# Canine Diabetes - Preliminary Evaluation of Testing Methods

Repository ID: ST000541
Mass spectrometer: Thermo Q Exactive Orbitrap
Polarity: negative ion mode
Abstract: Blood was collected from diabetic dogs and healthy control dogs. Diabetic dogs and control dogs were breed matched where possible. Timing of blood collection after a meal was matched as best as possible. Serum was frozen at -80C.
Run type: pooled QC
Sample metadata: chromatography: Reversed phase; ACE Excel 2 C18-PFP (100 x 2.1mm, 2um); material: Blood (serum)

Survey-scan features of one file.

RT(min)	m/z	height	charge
8.10	315.040	6.5e5	1
8.10	231.087	6.2e5	1
8.10	141.092	3.9e5	1
8.10	321.057	1.8e5	1
8.10	331.012	1.1e5	1
8.10	221.058	4.0e5	1
8.10	286.089	2.2e5	1
8.11	345.040	2.2e5	1
8.11	431.172	2.2e5	1
8.11	351.057	1.9e5	1
8.11	401.171	1.8e5	1
8.11	261.088	1.5e5	1
8.11	127.076	1.3e5	-
8.11	201.077	2.4e5	1
8.11	261.007	1.9e5	1
8.11	171.066	1.9e5	1
8.11	251.059	1.7e5	1
8.11	180.067	1.4e5	1
8.11	157.087	2.9e5	-
8.12	233.013	3.3e5	1
8.12	251.053	1.7e5	-
8.12	315.106	1.0e5	1
8.13	153.019	5.4e5	1
8.13	243.135	1.9e5	1
8.14	245.012	2.7e5	1
8.15	213.018	4.5e5	1
8.15	215.092	1.4e5	1
8.15	329.122	1.0e5	1
8.15	230.140	5.0e5	1
8.16	201.113	3.1e5	1
8.16	92.025	1.5e5	1
8.16	215.002	3.5e5	1
8.16	243.124	1.4e5	1
8.17	189.113	3.2e5	1
8.18	242.943	5.4e5	1
8.18	432.981	1.5e5	1
8.18	430.984	1.1e5	1
8.19	230.997	3.8e5	1
8.19	185.028	1.1e5	1
8.20	345.155	1.5e5	1
8.20	259.119	1.1e5	1
8.21	258.992	2.2e5	1
8.21	79.956	1.2e5	-
8.22	251.054	3.4e5	1
8.22	261.134	1.3e5	-
8.22	313.024	1.2e5	1
8.23	240.085	2.0e5	1
8.23	254.101	1.1e5	-
8.24	175.097	2.5e5	1
8.24	232.117	2.3e5	1
8.24	140.072	1.5e5	-
8.25	273.007	3.9e5	1
8.25	92.025	1.2e5	-
8.25	446.994	5.5e5	1
8.25	341.960	4.5e5	1
8.25	347.977	3.6e5	1
8.25	79.957	3.6e5	-
8.25	145.087	2.4e5	1
8.25	261.124	2.2e5	1
8.25	296.980	1.7e5	1
8.25	210.994	1.5e5	-
8.25	241.108	1.6e5	1
8.25	132.045	1.1e5	-
8.26	409.947	1.1e5	-
8.26	269.961	3.9e5	1
8.26	164.836	3.5e5	-
8.26	158.847	1.0e5	-
8.27	158.082	6.0e5	1
8.27	192.067	1.1e5	-
8.27	248.960	1.6e5	-
8.29	242.996	1.5e5	1
8.29	182.082	1.1e5	1
8.29	239.069	1.0e5	1
8.30	99.008	6.3e5	1
8.30	271.080	5.1e5	1
8.30	243.124	2.4e5	1
8.30	333.050	1.4e5	1
8.30	88.004	1.9e5	-
8.31	184.098	1.9e5	1
8.31	310.931	1.1e5	-
8.32	180.973	4.6e5	-
8.32	127.076	1.0e5	-
8.32	151.040	1.6e5	-
8.32	189.113	1.4e5	1
8.33	263.023	1.3e5	1
8.33	107.050	1.0e5	-
8.33	304.914	1.4e5	-
8.34	247.119	4.4e5	1
8.34	202.108	3.3e5	1
8.35	164.927	6.0e5	1
8.35	102.957	4.6e5	-
8.35	104.954	1.8e5	-
8.35	180.900	1.0e5	-
8.36	245.012	1.4e5	1
8.36	92.025	1.6e5	1
8.37	158.979	2.0e5	-
8.37	290.061	1.5e5	1
8.37	213.964	1.4e5	1
8.37	127.076	1.8e5	1
8.37	194.046	1.2e5	1
8.37	171.066	6.4e5	1
8.37	165.067	9.9e4	1
8.38	137.024	1.3e5	-
8.38	274.112	1.3e5	-
8.40	261.134	2.4e5	-
8.40	275.113	1.5e5	-
8.41	113.989	2.0e5	-
8.41	153.019	1.9e5	-
8.41	129.976	1.3e5	-
8.41	243.124	7.4e5	1
8.41	455.124	4.7e5	1
8.41	383.027	4.1e5	1
8.41	170.871	3.9e5	-
8.41	164.836	3.1e5	-
8.41	172.868	2.5e5	-
8.41	123.082	1.9e5	1
8.41	164.957	1.6e5	-
8.41	128.878	1.4e5	-
8.41	243.040	1.4e5	-
8.41	321.057	6.8e5	1
8.41	371.171	6.3e5	1
8.41	310.955	5.7e5	1
8.41	331.012	3.8e5	1
8.41	320.983	3.2e5	1
8.41	126.881	1.8e5	-
8.41	471.096	1.5e5	1
8.41	250.072	1.1e5	-
8.42	203.083	7.4e5	1
8.42	176.072	4.1e5	1
8.42	132.082	1.9e5	1
8.42	523.111	1.7e5	1
8.42	305.011	2.1e5	-
8.42	271.070	1.5e5	-
8.42	167.071	1.3e5	-
8.42	311.028	1.3e5	-
8.43	202.108	6.9e5	1
8.43	429.159	1.4e5	1
8.44	277.156	1.2e5	1
8.44	302.114	1.0e5	-
8.45	190.051	1.4e5	1
8.45	295.957	2.0e5	1
8.45	310.931	1.0e5	-
8.46	253.106	6.4e5	1
8.47	315.076	1.2e5	1
8.47	241.108	1.3e5	1
8.48	215.092	3.6e5	1
8.48	255.135	1.7e5	1
8.49	304.914	1.3e5	-
8.50	183.066	1.3e5	1
8.51	159.103	3.1e5	1
8.51	158.847	1.5e5	-
8.51	316.035	6.4e5	1
8.51	487.155	6.3e5	1
8.51	384.023	2.1e5	1
8.51	509.136	1.0e5	-
8.52	115.003	7.3e5	1
8.52	114.019	5.3e5	1
8.52	290.041	4.5e5	1
8.52	322.052	4.3e5	1
8.52	157.087	2.6e5	1
8.52	257.934	1.6e5	-
8.52	362.040	1.5e5	1
8.52	275.104	1.4e5	-
8.52	170.833	1.0e5	-
8.52	164.836	6.5e5	-
8.52	71.013	1.3e5	-
8.52	253.085	3.3e5	1
8.53	347.066	2.5e5	1
8.53	159.066	1.2e5	-
8.53	201.113	1.1e5	-
8.53	97.065	1.1e5	-
8.53	243.033	2.6e5	1
8.53	243.124	1.5e5	1
8.53	353.083	1.3e5	-
8.53	145.087	1.4e5	-
8.54	208.061	1.4e5	-
8.54	123.045	1.8e5	-
8.54	361.223	1.8e5	1
8.54	192.067	1.2e5	1
8.56	212.002	8.1e5	1
8.56	107.050	3.3e5	1
8.56	240.981	1.6e5	-
8.56	253.022	1.3e5	-
8.56	385.118	7.5e5	1
8.56	111.081	5.6e5	1
8.56	391.135	4.5e5	1
8.56	407.100	2.9e5	1
8.56	273.007	2.8e5	-
8.56	271.058	2.0e5	1
8.56	233.038	1.2e5	-
8.56	173.320	1.1e5	-
8.56	263.051	6.3e5	1
8.56	209.058	6.0e5	1
8.56	231.040	3.6e5	-
8.56	241.069	2.6e5	1
8.56	262.978	1.3e5	-
8.56	413.117	1.1e5	-
8.57	247.005	1.8e5	-
8.57	325.021	2.6e5	-
8.57	215.092	3.3e5	1
8.58	372.112	1.9e5	1
8.58	135.971	1.1e5	-
8.59	197.082	4.7e5	1
8.59	379.161	1.1e5	1
8.61	166.924	1.9e5	-
8.61	79.956	1.7e5	-
8.61	178.949	1.2e5	-
8.61	285.095	6.2e5	1
8.61	347.066	1.7e5	1
8.61	248.960	1.4e5	-
8.61	253.085	1.3e5	1
8.62	277.155	1.1e5	-
8.63	271.985	1.9e5	1
8.63	247.082	1.6e5	-
8.64	170.833	1.5e5	-
8.64	361.223	2.3e5	1
8.64	244.966	6.5e5	-
8.65	245.048	4.4e5	-
8.65	255.997	4.1e5	-
8.65	231.124	3.7e5	-
8.65	256.989	1.9e5	-
8.65	166.833	3.6e5	-
8.65	187.274	2.8e5	-
8.65	198.808	1.1e5	-
8.65	312.880	1.1e5	-
8.65	418.063	1.0e5	-
8.65	392.048	5.1e5	1
8.65	332.937	2.7e5	-
8.65	464.990	2.0e5	-
8.65	600.983	1.9e5	1
8.65	193.814	1.8e5	-
8.65	317.968	1.8e5	-
8.65	259.816	1.3e5	-
8.66	420.079	7.5e5	1
8.66	201.802	3.5e5	-
8.66	255.822	2.6e5	-
8.66	187.860	2.4e5	-
8.66	607.001	1.4e5	-
8.66	171.982	1.3e5	-
8.66	406.064	1.3e5	-
8.66	158.847	6.7e5	-
8.66	257.818	2.9e5	-
8.66	96.969	2.7e5	-
8.66	436.073	2.1e5	-
8.66	189.858	1.9e5	-
8.66	306.937	1.6e5	-
8.66	238.858	1.0e5	-
8.67	192.066	7.3e5	1
8.67	377.018	1.4e5	-
8.67	422.059	1.0e5	-
8.67	458.974	4.9e5	-
8.67	384.952	2.6e5	-
8.67	92.025	2.0e5	-
8.67	526.962	1.4e5	-
8.67	165.836	1.1e5	-
8.68	246.963	2.2e5	-
8.69	159.103	4.0e5	-
8.69	186.737	1.4e5	-
8.70	322.982	4.7e5	1
8.70	194.082	1.9e5	-
8.71	271.984	2.1e5	-
8.71	145.087	1.2e5	-
8.71	241.017	2.6e5	1
8.71	175.960	1.8e5	-
8.72	361.223	6.4e5	1
8.72	259.118	4.1e5	1
8.73	190.051	1.0e5	1
8.73	275.150	4.2e5	1
8.73	304.914	1.2e5	-
8.73	100.004	1.1e5	-
8.73	88.988	7.2e5	-
8.73	261.134	1.0e5	1
8.74	233.043	2.4e5	1
8.74	87.008	4.1e5	-
8.75	96.969	4.2e5	-
8.75	149.024	1.1e5	-
8.75	255.124	2.8e5	1
8.75	229.108	1.4e5	1
8.75	182.988	4.0e5	-
8.75	71.049	2.2e5	-
8.76	217.443	1.5e5	-
8.76	172.868	1.3e5	-
8.76	427.104	1.1e5	-
8.76	519.176	4.6e5	1
8.76	170.871	1.8e5	-
8.76	103.076	1.4e5	-
8.76	315.084	1.3e5	-
8.76	587.163	1.2e5	-
8.76	228.994	1.1e5	-
8.76	691.285	1.1e5	1
8.76	457.206	8.0e5	1
8.76	353.083	6.5e5	1
8.76	263.113	5.7e5	1
8.76	275.066	5.6e5	1
8.76	71.049	2.7e5	-
8.76	525.193	2.3e5	1
8.76	343.054	1.8e5	-
8.76	307.004	1.6e5	-
8.76	126.881	1.1e5	-
8.76	243.123	1.0e5	-
8.77	171.103	5.6e5	1
8.77	317.033	3.0e5	1
8.77	415.054	2.3e5	-
8.77	337.037	1.6e5	-
8.77	274.070	1.9e5	-
8.77	397.149	1.8e5	1
8.78	187.097	1.4e5	-
8.78	175.025	1.3e5	-
8.79	285.134	1.5e5	1
8.79	264.087	9.9e4	1
8.80	164.927	6.2e5	-
8.81	88.988	5.9e5	-
8.81	317.114	4.3e5	1
8.81	83.025	4.0e5	-
8.82	158.979	2.0e5	-
8.82	180.900	1.0e5	-
8.82	166.924	2.0e5	-
8.82	171.103	3.3e5	1
8.83	323.075	4.0e5	1
8.83	277.069	1.9e5	1
8.83	339.039	1.7e5	1
8.85	190.928	5.7e5	-
8.85	144.012	1.6e5	1
8.86	242.943	5.5e5	-
8.86	310.931	1.1e5	-
8.86	200.129	3.4e5	1
8.87	201.113	2.6e5	1
8.88	87.008	4.6e5	-
8.88	261.134	4.0e5	1
8.89	280.993	3.7e5	1
8.89	269.139	1.9e5	1
8.89	189.113	1.1e5	1
8.89	397.150	5.1e5	1
8.89	214.145	1.3e5	1
8.90	236.093	7.4e5	1
8.90	257.139	2.0e5	1
8.90	245.012	1.1e5	1
8.92	153.092	3.8e5	1
8.92	304.914	1.4e5	-
8.93	217.144	1.1e5	1
8.93	361.223	2.4e5	1
8.93	371.107	1.2e5	1
8.94	171.103	1.7e5	1
8.94	211.061	4.3e5	1
8.94	245.049	4.1e5	1
8.94	233.043	3.6e5	1
8.94	106.041	2.2e5	-
8.94	88.004	1.0e5	-
8.95	348.203	1.2e5	1
8.95	197.963	9.8e4	-
8.95	159.103	1.8e5	1
8.95	262.033	1.8e5	1
8.96	199.097	1.9e5	1
8.97	207.064	2.2e5	1
8.97	141.092	1.5e5	1
8.97	119.947	1.3e5	-
8.98	189.113	3.0e5	1
8.98	267.121	1.2e5	1
8.99	385.169	6.4e5	1
9.00	229.108	3.0e5	1
9.00	231.124	1.3e5	1
9.00	219.064	1.0e5	-
9.01	248.960	1.9e5	-
9.02	325.142	7.1e5	1
9.02	419.123	3.3e5	1
9.02	347.124	3.1e5	1
9.02	269.139	2.3e5	1
9.02	425.141	1.9e5	1
9.02	171.066	2.7e5	1
9.02	141.092	2.6e5	1
9.02	273.134	1.4e5	1
9.03	207.064	2.2e5	1
9.03	173.118	1.5e5	1
9.03	195.066	1.1e5	-
9.03	264.124	1.5e5	1
9.04	405.176	1.5e5	1
9.04	203.129	1.1e5	1
9.05	159.103	2.8e5	1
9.06	317.114	2.5e5	-
9.06	157.087	1.9e5	1
9.07	146.939	3.9e5	-
9.07	243.033	1.3e5	1
9.08	243.124	1.1e5	1
9.09	104.954	1.8e5	-
9.10	173.118	2.0e5	1
9.10	163.040	1.1e5	-
9.10	273.007	1.0e5	-
9.10	299.111	7.5e5	1
9.10	269.151	4.5e5	1
9.10	287.150	2.0e5	1
9.10	93.007	1.1e5	-
9.11	361.082	1.9e5	1
9.11	267.100	1.8e5	1
9.11	129.976	1.4e5	-
9.11	367.099	1.1e5	1
9.11	229.108	6.1e5	1
9.11	485.166	1.8e5	1
9.12	289.166	7.0e5	1
9.12	267.085	5.2e5	1
9.12	329.055	3.0e5	1
